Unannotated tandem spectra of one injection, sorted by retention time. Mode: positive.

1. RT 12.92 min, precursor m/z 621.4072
#Ion m/z;intensity
621.408;100
539.995;42
451.204;28
265.100;22
309.953;22
453.204;20
476.003;19
397.960;19

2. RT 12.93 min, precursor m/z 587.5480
#Ion m/z;intensity
587.551;100
176.074;3
257.003;3

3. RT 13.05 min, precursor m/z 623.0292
#Ion m/z;intensity
477.987;100
621.405;93
623.038;78
558.016;44
393.979;34
135.007;28
157.022;28
190.922;25
482.248;25
416.957;23
351.971;23
333.954;22
99.989;22

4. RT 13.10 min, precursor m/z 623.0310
#Ion m/z;intensity
623.034;100
540.004;59
393.974;34
558.011;33
621.413;33
559.013;26
541.011;23
216.927;23
477.985;22
158.966;19
415.975;18
416.950;18
455.981;17
148.938;16
332.949;16
125.993;14
226.942;14
241.047;14
475.977;13
230.045;12
351.959;12
411.982;12

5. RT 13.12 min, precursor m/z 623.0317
#Ion m/z;intensity
623.029;100
540.008;99
477.989;51
558.026;42
621.403;31
393.965;30
453.220;26
290.935;25
415.975;24
216.916;23
455.988;22
90.973;19
541.021;16
415.949;14
373.970;13
203.014;13
162.013;12
212.920;12
252.873;12
254.928;12
183.966;12
226.948;11

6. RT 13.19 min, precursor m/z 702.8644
#Ion m/z;intensity
226.950;100
158.965;15
362.928;13
294.942;10
227.956;5
195.007;4
430.924;3
291.902;3
363.934;3
200.949;3
563.510;2
498.908;2
90.976;2

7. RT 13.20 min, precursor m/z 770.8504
#Ion m/z;intensity
226.950;100
362.927;28
430.915;22
294.938;16
195.003;15
566.882;7
158.967;5
291.903;5
498.907;4
227.952;3
336.918;3
770.855;3
207.192;2
364.932;2
296.947;2
705.367;2
601.128;2
135.008;2

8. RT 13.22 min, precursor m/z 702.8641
#Ion m/z;intensity
226.951;100
158.964;14
362.926;13
430.916;10
294.939;5
363.927;4
227.956;3
498.910;3

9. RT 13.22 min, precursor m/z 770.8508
#Ion m/z;intensity
226.951;100
362.924;23
158.963;17
430.913;11
294.938;9
195.003;4
498.903;4
363.926;4
90.972;3
566.880;3
83.087;2

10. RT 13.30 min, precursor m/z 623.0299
#Ion m/z;intensity
540.006;100
623.033;83
558.014;40
477.992;31
393.970;28
475.998;25
413.982;21
455.990;19
331.957;17
415.971;17
351.957;13
125.990;13
541.006;13
373.960;11
559.023;9
311.950;9
411.980;7
289.952;7
268.987;6
493.991;6
267.947;6
414.960;6

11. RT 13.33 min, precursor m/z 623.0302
#Ion m/z;intensity
623.033;100
540.003;70
477.988;32
455.986;18
558.018;17
475.995;17
415.975;15
331.956;9
413.977;9
393.972;8
541.001;7
457.980;6
287.947;6
351.960;5
204.979;5
559.021;4
602.007;4
291.938;4
126.000;4
168.002;4

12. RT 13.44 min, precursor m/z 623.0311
#Ion m/z;intensity
623.033;100
540.007;90
477.987;34
558.017;24
455.985;17
475.994;17
393.970;16
541.010;11
415.971;10
413.977;10
331.951;10
351.957;7
289.945;7
290.926;5
395.969;4
353.955;4
559.015;4
457.982;4
329.957;4

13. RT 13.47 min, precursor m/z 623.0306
#Ion m/z;intensity
623.031;100
540.007;97
477.988;38
558.018;29
475.994;22
455.986;19
393.972;18
541.008;14
415.972;13
413.977;12
331.956;11
353.961;6
457.982;6
287.949;6
289.947;6
351.962;5
478.989;5
125.991;5
373.964;4
329.958;4
602.023;4

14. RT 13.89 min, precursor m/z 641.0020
#Ion m/z;intensity
602.032;100
588.804;62
314.862;59
554.889;59
179.975;58

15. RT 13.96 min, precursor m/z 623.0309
#Ion m/z;intensity
540.005;100
623.031;94
477.989;40
558.017;30
475.994;20
393.972;19
455.987;16
413.978;14
415.972;13
541.006;10
331.954;7
289.942;6
351.960;6
457.983;6
478.982;5
353.956;5
395.965;5
291.938;5
559.016;4
352.948;4
274.931;4

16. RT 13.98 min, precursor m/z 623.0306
#Ion m/z;intensity
623.030;100
540.005;96
477.987;37
558.016;29
475.992;19
393.969;18
455.988;17
413.976;12
415.972;12
331.954;10
541.009;10
457.982;7
351.959;5
478.988;5
329.956;5
373.962;4
559.015;4
289.944;4
395.966;4
269.936;4
353.957;4

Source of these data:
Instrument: maXis
Sample: treatment: Leucochoic acid; time: 24 h; setting: bioreactor
Project: Bile Acid Bioreactor Samples
